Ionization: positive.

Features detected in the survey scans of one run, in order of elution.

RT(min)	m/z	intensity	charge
18.15	539.625	3.1e4	-
18.15	787.542	3.0e4	-
18.15	142.097	2.9e4	-
18.15	524.510	2.8e4	-
18.15	249.206	2.7e4	-
18.15	637.023	2.6e4	-
18.15	359.750	2.2e4	-
18.15	609.264	2.1e4	-
18.20	224.185	1.6e4	-
18.20	394.333	1.4e4	-
18.20	143.118	1.1e4	-
18.25	810.377	1.8e4	-
18.25	1102.698	1.2e4	-
18.25	406.169	5.6e3	-
18.28	236.184	2.5e4	-
18.31	380.023	6.0e3	-
18.34	540.612	3.8e4	-
18.34	142.098	2.2e4	-
18.34	224.185	1.2e4	-
18.34	394.338	9.5e3	-
18.45	376.034	3.1e4	-
18.45	324.207	8.8e3	-
18.48	951.260	1.9e4	-
18.48	376.029	1.8e4	-
18.48	198.185	1.6e4	-
18.51	1118.722	2.7e4	1
18.51	810.398	1.7e4	-
18.51	294.264	1.2e4	-
18.51	382.029	9.1e3	-
18.53	266.232	4.4e4	-
18.56	469.353	1.7e4	-
18.64	634.225	3.2e4	-
18.64	609.299	8.4e3	-
18.67	142.097	3.8e4	-
18.67	539.620	3.3e4	-
18.67	1149.090	3.2e4	-
18.67	394.332	2.4e4	-
18.67	1044.277	2.3e4	-
18.67	269.813	2.1e4	-
18.67	1495.701	2.1e4	-
18.67	359.750	1.9e4	-
18.67	198.185	1.5e4	-
18.67	612.208	1.3e4	-
18.67	143.118	1.3e4	-
18.70	377.041	4.3e4	-
18.70	224.186	2.1e4	-
18.70	359.746	1.8e4	-
18.70	394.324	1.3e4	-
18.73	224.185	1.8e4	-
18.78	712.302	4.1e4	-
18.78	563.233	3.7e4	-
18.81	1119.725	1.3e4	-
18.84	556.239	3.3e4	-
18.84	391.284	1.0e4	-
18.87	610.210	7.1e3	-
18.90	1025.049	4.3e4	-
18.93	491.175	3.4e4	-
19.01	224.186	1.6e4	-
19.04	609.263	1.8e4	-
19.08	236.184	3.9e4	-
19.08	536.197	3.6e4	-
19.14	394.610	4.3e4	-
19.14	394.613	3.8e4	-
19.21	982.746	2.7e4	-
19.21	376.042	2.3e4	-
19.21	810.881	1.5e4	-
19.26	142.097	3.5e4	-
19.29	1495.703	2.5e4	-
19.29	378.040	1.3e4	-
19.38	266.232	4.1e4	-
19.38	195.065	3.6e4	-
19.42	236.092	3.1e4	-
19.42	376.091	2.3e4	-
19.47	377.041	3.8e4	-
19.47	195.065	3.2e4	-
19.47	965.392	1.8e4	-
19.51	404.228	3.6e4	-
19.51	810.399	1.2e4	-
19.51	556.239	1.0e4	-
19.51	623.208	9.7e3	-
19.54	376.034	1.8e4	-
19.54	224.185	1.4e4	-
19.57	641.219	3.5e4	-
19.61	446.165	2.0e4	-
19.61	492.201	1.5e4	-
19.61	610.270	4.7e3	-
19.64	1009.283	3.6e4	-
19.64	324.207	6.9e3	-
19.69	1127.308	2.4e4	-
19.69	612.208	1.6e4	-
19.73	519.243	4.1e4	-
19.76	982.698	3.0e4	-
19.76	983.366	2.9e4	-
19.76	394.332	1.1e4	-
19.76	811.380	6.3e3	-
19.80	142.097	2.4e4	-
19.80	391.284	1.0e4	-
19.83	1120.728	9.9e3	-
19.86	249.206	1.4e4	-
19.86	470.356	1.0e4	-
19.91	983.032	2.5e4	-
19.91	714.372	2.1e4	-
19.91	714.673	1.3e4	-
19.94	679.281	1.3e4	-
19.94	609.300	8.1e3	-
19.98	236.184	3.3e4	-
19.98	1102.700	1.5e4	-
19.98	249.206	1.4e4	-
20.02	142.097	3.0e4	-
20.02	610.211	1.3e4	-
20.02	376.032	1.1e4	-
20.02	382.029	1.1e4	-
20.05	441.603	4.5e4	-
20.05	589.192	4.3e4	-
20.05	266.232	4.1e4	-
20.05	269.138	3.3e4	-
20.05	401.622	3.0e4	-
20.05	717.209	2.6e4	-
20.05	820.252	2.1e4	-
20.05	841.182	1.8e4	-
20.05	402.104	1.6e4	-
20.05	224.185	1.5e4	-
20.05	609.264	1.3e4	-
20.05	195.088	9.1e3	-
20.08	536.270	4.0e4	-
20.08	377.041	3.9e4	-
20.08	754.256	2.9e4	-
20.08	394.320	1.7e4	-
20.08	593.229	1.1e4	-
20.08	294.264	8.4e3	-
20.13	188.019	8.7e3	-
20.17	142.097	2.4e4	-
20.24	810.399	1.6e4	2
20.24	198.185	1.3e4	-
20.27	685.161	4.0e4	-
20.27	982.698	3.7e4	-
20.27	266.232	3.6e4	-
20.27	236.184	2.8e4	-
20.27	1141.325	2.4e4	-
20.31	591.170	1.2e4	-
20.36	469.353	2.2e4	-
20.36	541.281	1.2e4	-
20.39	445.134	2.5e4	-
20.39	950.329	2.0e4	-
20.39	559.181	1.2e4	-
20.39	811.381	6.5e3	-
20.46	142.097	2.5e4	-
20.46	143.118	1.0e4	-
20.50	266.233	2.9e4	-
20.50	656.218	2.5e4	-
20.58	958.442	1.3e4	2
20.62	249.206	1.6e4	-
20.62	224.185	1.4e4	-
20.62	229.547	1.1e4	-
20.62	838.313	1.1e4	-
20.65	412.216	3.9e4	-
20.69	610.270	9.4e3	-
20.72	612.208	1.6e4	-
20.76	377.041	3.7e4	-
20.76	224.185	1.4e4	-
20.76	803.278	7.7e3	-
20.81	376.042	2.2e4	-
20.81	249.206	1.9e4	-
20.81	609.264	1.8e4	-
20.81	611.215	5.2e3	-
20.85	376.033	2.6e4	-
20.85	378.026	1.4e4	-
20.85	394.333	1.1e4	-
20.88	224.185	1.7e4	-
20.92	425.092	3.0e4	-
20.92	188.019	7.3e3	-
20.95	540.946	2.8e4	-
20.99	633.239	3.7e4	-
20.99	143.118	8.2e3	-
21.04	377.041	4.4e4	-
21.04	507.613	3.6e4	-
21.04	218.102	1.8e4	-
21.04	294.264	1.1e4	-
21.04	470.357	9.4e3	-
21.07	1201.382	4.0e4	-
21.11	1123.681	8.2e3	-
21.14	394.320	1.0e4	-
21.18	1110.571	2.3e4	-
21.21	1110.429	2.1e4	-
21.21	1110.712	1.5e4	-
21.21	1110.283	1.4e4	-
21.26	967.291	2.2e4	-
21.30	872.283	4.1e4	-
21.30	983.289	1.4e4	-
21.36	142.097	3.5e4	-
21.36	969.080	2.1e4	-
21.36	378.040	1.5e4	-
21.39	1292.570	2.8e4	-
21.39	969.725	1.5e4	-
21.42	198.185	1.6e4	-
21.42	649.256	1.6e4	-
21.46	1029.098	4.1e4	-
21.46	728.208	3.3e4	-
21.46	207.138	2.4e4	-
21.46	425.093	1.8e4	-
